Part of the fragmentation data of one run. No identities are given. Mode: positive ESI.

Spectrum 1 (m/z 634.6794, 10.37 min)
521.227	100
336.153	82
549.253	60
421.210	37
449.208	34
308.137	26
522.249	24
337.135	13
535.256	12
550.233	12

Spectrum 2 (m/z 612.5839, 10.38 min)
196.129	100
214.132	54
499.272	38
584.293	25
399.208	21
186.104	20
500.259	11
197.103	10
585.327	6
215.111	5

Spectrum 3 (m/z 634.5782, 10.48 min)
521.241	100
336.167	98
549.260	45
421.222	40
308.114	32
522.201	23
449.277	20
550.235	12
422.259	12
337.136	11

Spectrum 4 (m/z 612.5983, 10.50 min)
196.123	100
499.185	50
214.095	47
584.251	15
186.073	13
197.188	11
500.258	11
215.158	8
399.113	7
585.201	7

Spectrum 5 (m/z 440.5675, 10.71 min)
422.270	100
423.235	37
216.042	14
272.132	6
284.121	5
242.046	4
424.289	4
326.164	3
310.117	3
300.108	3

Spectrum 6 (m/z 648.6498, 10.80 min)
336.145	100
535.253	93
435.198	76
463.197	71
563.301	61
549.158	48
322.119	32
521.214	32
436.189	32
350.123	27

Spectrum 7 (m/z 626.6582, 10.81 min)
210.112	100
598.217	88
196.091	59
513.269	50
214.062	47
197.089	32
196.230	26
485.178	18
228.114	16
513.007	14

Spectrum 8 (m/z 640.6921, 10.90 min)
196.102	100
214.113	52
527.256	39
427.246	39
612.320	22
528.247	16
197.103	10
186.163	10
314.156	10
428.265	6

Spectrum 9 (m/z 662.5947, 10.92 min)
549.263	100
336.158	91
449.218	31
550.237	22
337.135	20
218.124	14
354.144	13
450.219	6
236.050	3
551.324	3

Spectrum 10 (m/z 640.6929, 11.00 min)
196.148	100
214.126	48
527.283	45
427.255	34
612.329	20
528.259	16
197.116	10
428.300	8
215.077	7
445.204	5

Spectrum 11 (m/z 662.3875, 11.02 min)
336.166	100
549.238	93
449.240	28
550.219	23
337.125	17
218.083	11
354.163	9
643.335	7
644.342	6
232.142	6

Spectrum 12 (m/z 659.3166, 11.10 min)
640.317	100
641.298	46
642.298	11
641.996	2
643.330	2

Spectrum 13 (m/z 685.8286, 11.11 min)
640.294	100
641.288	26
196.135	12
214.097	5
642.274	4
527.311	3
427.205	2
528.332	2
612.284	2
197.169	2

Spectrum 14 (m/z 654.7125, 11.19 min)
196.124	100
210.145	87
214.118	51
541.267	46
441.247	33
228.147	27
626.316	20
527.276	20
542.291	18
427.176	11

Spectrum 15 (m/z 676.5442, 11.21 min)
563.240	100
336.177	82
350.188	53
549.219	45
463.226	30
564.230	21
337.160	17
449.232	15
550.257	13
218.129	12

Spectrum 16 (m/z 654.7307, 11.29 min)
210.142	100
196.126	88
214.134	57
541.301	49
228.150	31
527.236	31
441.198	27
626.242	16
542.230	14
197.153	12

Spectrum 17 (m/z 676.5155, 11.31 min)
563.261	100
336.176	97
350.172	54
549.255	50
463.235	35
337.134	22
564.237	21
449.232	18
218.118	16
351.176	13

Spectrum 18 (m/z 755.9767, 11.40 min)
654.388	100
497.099	88
495.168	61
655.229	33
483.060	30
454.178	25
481.022	24
513.103	22
512.305	20
515.837	19

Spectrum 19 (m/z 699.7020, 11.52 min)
654.310	100
655.287	30
210.143	15
196.134	6
214.111	4
228.105	3
441.208	2
541.309	2
656.365	2
626.300	2

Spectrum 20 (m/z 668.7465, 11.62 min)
210.121	100
228.145	38
541.252	35
196.115	25
214.155	17
441.257	17
640.381	15
555.240	13
211.100	12
200.130	10

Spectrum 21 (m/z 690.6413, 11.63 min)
350.178	100
563.266	92
577.289	58
336.137	57
463.249	37
564.284	26
351.153	19
232.100	18
477.262	17
368.169	13

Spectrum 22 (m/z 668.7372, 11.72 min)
210.122	100
228.108	37
541.236	32
196.132	19
441.267	17
640.337	16
214.117	12
555.295	11
211.131	10
455.242	10

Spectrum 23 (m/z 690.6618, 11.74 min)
350.188	100
563.268	96
336.150	52
577.276	49
351.159	29
463.257	27
564.274	24
232.107	16
477.269	14
368.184	11

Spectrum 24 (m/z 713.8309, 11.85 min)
668.359	100
669.341	29
210.145	20
228.163	6
541.311	5
670.341	4
214.128	4
459.157	3
455.281	3
441.249	3

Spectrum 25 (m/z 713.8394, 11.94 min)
668.348	100
669.308	26
210.126	19
228.088	5
541.308	4
670.304	3
459.188	3
441.196	3
214.074	2
442.250	2

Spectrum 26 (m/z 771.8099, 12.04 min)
497.116	100
752.383	53
511.119	33
726.250	27
512.145	26
691.459	25
670.382	20
293.303	19
594.088	16
367.335	15

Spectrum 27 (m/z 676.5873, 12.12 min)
336.170	100
563.246	92
668.353	72
350.174	56
549.261	33
463.222	26
337.162	22
669.305	20
564.267	19
449.242	16

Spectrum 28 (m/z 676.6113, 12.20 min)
563.261	100
336.163	98
350.144	46
549.285	43
668.304	41
463.216	32
564.268	23
337.228	14
449.223	13
550.305	12

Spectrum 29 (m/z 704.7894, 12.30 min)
350.159	100
577.274	85
477.246	31
578.260	24
351.172	23
232.134	16
368.167	11
250.127	6
478.278	5
590.343	3

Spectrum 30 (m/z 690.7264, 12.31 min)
350.170	100
563.274	96
577.266	56
336.172	36
682.337	30
564.248	22
463.213	21
351.177	18
232.115	17
477.231	16

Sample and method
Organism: Fungi
Instrument: amaZon X
Preparation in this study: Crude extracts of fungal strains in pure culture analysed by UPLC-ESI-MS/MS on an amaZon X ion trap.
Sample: material: crude extract of pure fungal culture; setting: root endosphere isolate; method: UPLC-ESI-MS/MS, amaZon X
Title: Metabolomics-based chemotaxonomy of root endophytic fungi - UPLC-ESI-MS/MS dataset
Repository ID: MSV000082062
